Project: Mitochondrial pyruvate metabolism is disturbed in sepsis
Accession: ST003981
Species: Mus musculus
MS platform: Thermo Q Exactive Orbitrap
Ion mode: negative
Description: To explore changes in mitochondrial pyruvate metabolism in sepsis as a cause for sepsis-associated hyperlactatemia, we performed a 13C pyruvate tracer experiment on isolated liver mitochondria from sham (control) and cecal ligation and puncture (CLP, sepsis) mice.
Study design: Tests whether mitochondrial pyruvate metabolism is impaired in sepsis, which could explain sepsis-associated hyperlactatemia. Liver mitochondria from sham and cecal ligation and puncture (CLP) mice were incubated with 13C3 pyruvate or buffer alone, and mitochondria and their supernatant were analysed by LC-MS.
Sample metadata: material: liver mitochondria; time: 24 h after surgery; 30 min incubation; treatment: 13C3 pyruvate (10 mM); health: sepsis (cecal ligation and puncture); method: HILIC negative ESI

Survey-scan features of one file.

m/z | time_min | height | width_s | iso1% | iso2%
859.531 | 33.37 | 5.5e6 | 31 | - | -
698.440 | 33.38 | 5.4e5 | 130 | - | -
616.461 | 33.39 | 4.6e6 | 18 | - | -
346.284 | 33.40 | 8.2e5 | 4 | - | -
592.364 | 33.41 | 6.2e5 | 36 | - | -
617.465 | 33.42 | 1.7e6 | 19 | - | -
812.533 | 33.42 | 1.2e6 | 43 | - | -
824.550 | 33.42 | 4.8e5 | 20 | - | -
618.477 | 33.43 | 1.4e7 | 19 | 37 | 4
478.293 | 33.45 | 2.0e6 | 74 | - | -
744.488 | 33.45 | 1.6e6 | 17 | - | -
620.483 | 33.46 | 9.7e5 | 18 | 18 | -
283.256 | 33.49 | 3.3e6 | 6 | - | -
576.446 | 33.49 | 1.0e6 | 18 | - | -
346.284 | 33.49 | 9.4e5 | 5 | - | -
479.296 | 33.50 | 5.6e5 | 68 | - | -
743.485 | 33.51 | 3.2e6 | 18 | - | -
429.369 | 33.51 | 1.4e6 | 30 | - | -
346.284 | 33.54 | 8.8e5 | 2 | - | -
736.517 | 33.55 | 9.1e5 | 17 | 49 | -
809.514 | 33.55 | 4.7e5 | 37 | - | -
283.256 | 33.56 | 1.7e6 | 7 | - | -
832.510 | 33.57 | 9.0e5 | 34 | - | -
568.506 | 33.57 | 5.0e5 | 18 | 35 | -
528.474 | 33.58 | 2.1e6 | 52 | - | -
346.284 | 33.59 | 9.3e5 | 4 | - | -
87.045 | 33.61 | 1.5e7 | 3 | - | -
309.278 | 33.61 | 1.5e7 | 3 | - | -
212.070 | 33.61 | 6.6e5 | 11 | - | -
867.505 | 33.62 | 2.8e6 | 17 | 21 | -
529.478 | 33.63 | 7.3e5 | 51 | - | -
212.080 | 33.64 | 4.9e5 | 10 | - | -
346.284 | 33.65 | 9.8e5 | 2 | - | -
332.269 | 33.66 | 8.7e5 | 82 | - | -
506.378 | 33.67 | 1.9e6 | 134 | - | -
888.565 | 33.68 | 7.5e5 | 37 | - | -
130.944 | 33.69 | 1.4e7 | 8 | - | -
841.499 | 33.69 | 5.3e6 | 20 | 50 | -
345.281 | 33.70 | 5.1e6 | 132 | 21 | -
331.265 | 33.70 | 4.7e6 | 83 | - | -
427.321 | 33.70 | 2.9e6 | 21 | - | -
509.432 | 33.70 | 5.3e5 | 24 | 35 | -
586.451 | 33.70 | 4.8e5 | 21 | 35 | -
445.353 | 33.70 | 1.5e6 | 115 | - | -
843.505 | 33.72 | 8.5e5 | 18 | - | -
99.009 | 33.72 | 7.3e5 | 7 | - | -
428.324 | 33.73 | 9.0e5 | 22 | - | -
564.475 | 33.73 | 6.2e5 | 36 | - | -
570.522 | 33.74 | 5.5e5 | 43 | - | -
405.303 | 33.75 | 1.3e7 | 284 | - | -
505.374 | 33.75 | 6.6e6 | 156 | - | -
90.836 | 33.75 | 1.8e6 | 19 | - | -
887.562 | 33.75 | 1.3e6 | 37 | - | -
90.836 | 33.75 | 1.0e6 | 18 | - | -
808.511 | 33.75 | 8.9e5 | 37 | - | -
90.948 | 33.75 | 7.4e5 | 17 | - | -
468.453 | 33.75 | 5.3e5 | 47 | - | -
156.012 | 33.77 | 3.7e6 | 544 | - | -
210.059 | 33.77 | 4.8e5 | 209 | - | -
406.306 | 33.78 | 2.7e6 | 274 | - | -
359.293 | 33.79 | 1.6e6 | 21 | 33 | -
99.009 | 33.79 | 6.5e5 | 2 | - | -
212.070 | 33.80 | 6.8e5 | 14 | - | -
130.944 | 33.81 | 1.4e7 | 5 | - | -
452.385 | 33.85 | 6.4e5 | 32 | - | -
492.405 | 33.86 | 6.6e5 | 20 | 37 | -
793.500 | 33.87 | 5.9e6 | 21 | 46 | 13
212.070 | 33.87 | 6.5e5 | 15 | - | -
346.284 | 33.91 | 8.2e5 | 14 | - | -
130.944 | 33.92 | 1.3e7 | 5 | 1 | -
123.012 | 33.92 | 1.3e6 | 153 | - | -
578.490 | 33.93 | 9.5e5 | 38 | 40 | -
769.500 | 33.94 | 1.3e7 | 20 | 47 | 12
147.030 | 33.96 | 5.1e5 | 6 | - | -
436.282 | 33.99 | 6.3e5 | 55 | - | -
627.499 | 34.04 | 6.0e5 | 25 | 44 | -
147.030 | 34.05 | 5.1e5 | 5 | - | -
130.944 | 34.09 | 1.2e7 | 4 | 1 | -
141.017 | 34.09 | 1.0e7 | 3 | - | -
145.014 | 34.09 | 6.0e5 | 35 | - | -
130.944 | 34.13 | 1.2e7 | 10 | - | -
147.030 | 34.13 | 5.1e5 | 5 | - | -
226.144 | 34.15 | 7.6e6 | 146 | - | -
297.278 | 34.15 | 6.7e5 | 19 | - | -
141.017 | 34.17 | 1.3e7 | 2 | - | -
202.108 | 34.18 | 8.5e5 | 43 | - | -
147.030 | 34.18 | 5.1e5 | 3 | - | -
141.056 | 34.20 | 4.7e5 | 6 | - | -
87.045 | 34.24 | 1.6e7 | 11 | - | -
108.996 | 34.24 | 2.4e6 | 63 | - | -
147.030 | 34.28 | 5.3e5 | 5 | - | -
214.181 | 34.29 | 1.3e6 | 47 | 13 | -
236.970 | 34.30 | 9.7e5 | 42 | - | -
96.960 | 34.31 | 1.1e6 | 37 | - | -
117.056 | 34.32 | 9.7e5 | 42 | - | -
147.030 | 34.33 | 5.4e5 | 5 | - | -
174.113 | 34.36 | 5.2e5 | 32 | - | -
161.045 | 34.37 | 6.4e6 | 8 | - | -
169.017 | 34.37 | 1.7e6 | 38 | - | -
141.056 | 34.37 | 5.0e5 | 24 | - | -
